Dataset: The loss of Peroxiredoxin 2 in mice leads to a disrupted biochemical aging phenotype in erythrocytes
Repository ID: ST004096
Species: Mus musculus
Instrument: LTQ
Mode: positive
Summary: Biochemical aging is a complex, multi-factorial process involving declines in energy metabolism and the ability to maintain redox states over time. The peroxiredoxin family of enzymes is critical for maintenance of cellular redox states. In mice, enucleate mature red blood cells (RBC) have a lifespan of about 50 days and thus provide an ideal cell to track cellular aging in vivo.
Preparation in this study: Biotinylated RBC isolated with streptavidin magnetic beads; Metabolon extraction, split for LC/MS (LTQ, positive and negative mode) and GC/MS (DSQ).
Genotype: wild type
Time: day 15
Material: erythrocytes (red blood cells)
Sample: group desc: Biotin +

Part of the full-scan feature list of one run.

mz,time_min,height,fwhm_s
150.9,0.54,1.4e5,4
105.0,0.54,8.2e4,4
147.2,0.57,1.9e5,3
462.7,0.61,1.2e5,4
546.6,0.63,1.2e5,5
614.6,0.63,1.0e5,4
107.0,0.63,8.1e5,4
123.0,0.63,6.9e5,3
168.8,0.63,4.6e5,3
342.7,0.63,3.2e5,4
410.7,0.63,2.2e5,4
478.7,0.63,2.0e5,4
358.7,0.63,1.7e5,3
426.6,0.63,1.7e5,3
578.5,0.63,1.5e5,3
630.5,0.63,1.4e5,3
310.8,0.63,1.3e5,5
714.4,0.63,1.1e5,3
290.8,0.63,1.1e5,3
662.4,0.63,8.5e4,3
730.4,0.63,8.2e4,3
109.0,0.63,8.0e4,4
190.8,0.64,7.9e5,3
258.9,0.64,3.5e5,4
274.8,0.64,3.4e5,3
206.9,0.64,3.0e5,3
326.7,0.64,2.9e5,4
494.6,0.64,2.5e5,3
152.9,0.64,2.3e5,3
242.9,0.64,2.1e5,4
562.6,0.64,2.0e5,3
646.5,0.64,1.5e5,3
510.6,0.64,1.4e5,3
227.0,0.64,1.4e5,4
125.0,0.64,1.3e5,3
159.0,0.64,1.2e5,5
698.5,0.64,9.9e4,3
442.6,0.64,9.1e4,4
682.6,0.64,7.6e4,4
189.2,0.65,1.4e6,2
